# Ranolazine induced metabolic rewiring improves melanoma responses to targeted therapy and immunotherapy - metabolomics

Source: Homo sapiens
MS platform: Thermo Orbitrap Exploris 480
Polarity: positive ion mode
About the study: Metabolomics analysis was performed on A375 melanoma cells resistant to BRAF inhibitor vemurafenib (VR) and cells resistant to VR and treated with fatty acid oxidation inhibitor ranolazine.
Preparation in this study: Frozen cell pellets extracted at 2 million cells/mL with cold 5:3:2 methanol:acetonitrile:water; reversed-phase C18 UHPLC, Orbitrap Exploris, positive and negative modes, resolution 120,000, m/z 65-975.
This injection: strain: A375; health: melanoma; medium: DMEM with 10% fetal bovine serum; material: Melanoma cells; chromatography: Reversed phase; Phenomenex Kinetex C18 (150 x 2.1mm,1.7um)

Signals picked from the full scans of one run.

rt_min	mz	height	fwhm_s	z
0.65	185.042	1.5e5	3	-
0.65	166.934	1.2e5	5	-
0.66	210.888	7.2e5	1	-
0.66	304.826	6.1e5	1	-
0.66	112.896	4.0e5	1	-
0.66	268.894	3.9e5	1	-
0.66	150.014	3.8e5	1	-
0.66	182.902	2.0e5	2	-
0.66	516.676	8.9e5	1	-
0.66	388.712	8.7e5	1	-
0.66	400.759	8.3e5	1	-
0.66	572.637	8.2e5	1	-
0.66	330.753	8.1e5	1	-
0.66	296.821	7.5e5	2	-
0.66	550.608	7.5e5	1	-
0.66	270.798	7.4e5	1	-
0.66	574.634	7.3e5	1	-
0.66	390.709	7.2e5	1	-
0.66	318.773	7.2e5	1	-
0.66	630.596	6.9e5	1	-
0.66	632.593	6.4e5	1	-
0.66	512.682	6.3e5	1	-
0.66	260.815	5.8e5	1	-
0.66	472.694	5.7e5	1	-
0.66	354.780	5.6e5	1	-
0.66	342.800	5.5e5	2	-
0.66	356.777	5.5e5	1	-
0.66	318.821	5.3e5	2	-
0.66	298.818	5.0e5	2	-
0.66	414.735	4.9e5	1	-
0.66	332.750	4.8e5	1	-
0.66	274.792	4.8e5	1	-
0.66	530.653	4.6e5	1	-
0.66	518.673	4.5e5	1	-
0.66	474.691	4.3e5	1	-
0.66	690.552	4.2e5	1	-
0.66	169.058	4.0e5	1	-
0.66	240.860	3.9e5	2	-
0.66	106.050	3.8e5	1	-
0.66	191.040	3.7e5	2	-
0.66	284.841	3.5e5	2	-
0.66	470.697	3.4e5	1	-
0.66	412.738	3.1e5	1	-
0.66	142.901	3.0e5	1	-
0.66	460.714	2.7e5	1	-
0.66	214.836	2.5e5	1	-
0.66	598.661	2.4e5	1	-
0.66	416.733	2.2e5	1	-
0.66	199.991	1.5e5	1	-
0.66	596.664	1.5e5	4	-
0.66	656.620	1.4e5	2	-
0.66	260.862	8.6e5	2	-
0.66	376.780	5.3e5	2	-
0.66	316.824	5.0e5	2	-
0.66	178.009	4.9e5	2	-
0.66	516.723	2.9e5	2	-
0.66	482.744	2.5e5	2	-
0.66	480.747	2.2e5	4	-
0.66	124.938	1.7e5	5	-
0.66	389.879	1.4e5	2	-
0.66	578.724	1.3e5	4	-
0.66	88.039	1.0e5	9	-
0.66	310.999	7.1e4	1	-
0.67	271.965	7.2e5	1	-
0.67	120.066	6.8e5	1	-
0.67	130.050	6.2e5	4	-
0.67	333.965	6.0e5	1	-
0.67	170.042	4.9e5	1	-
0.67	203.150	4.7e5	1	-
0.67	210.134	3.4e5	1	-
0.67	249.983	3.0e5	1	-
0.67	391.924	2.6e5	1	-
0.67	329.924	2.5e5	1	-
0.67	164.029	2.5e5	2	-
0.67	273.962	2.3e5	1	-
0.67	453.924	2.3e5	1	-
0.67	297.968	2.1e5	1	-
0.67	431.942	1.8e5	1	-
0.67	331.921	1.6e5	1	-
0.67	409.960	1.6e5	1	-
0.67	449.882	1.5e5	1	-
0.67	207.998	1.3e5	1	-
0.67	319.950	1.2e5	4	-
0.67	507.841	1.0e5	1	-
0.67	349.939	8.5e4	1	-
0.67	241.029	9.1e5	2	-
0.67	205.068	9.0e5	2	-
0.67	311.983	7.3e5	1	-
0.67	290.001	3.9e5	1	-
0.67	102.055	3.1e5	9	-
0.67	360.988	2.4e5	1	-
0.67	113.000	2.3e5	1	-
0.67	87.081	2.2e5	2	-
0.67	84.081	2.1e5	2	-
0.67	336.840	2.1e5	5	-
0.67	339.006	1.6e5	1	-
0.67	166.107	1.5e5	1	-
0.67	418.947	1.5e5	1	-
0.67	212.043	1.3e5	1	-
0.67	356.947	1.3e5	1	-
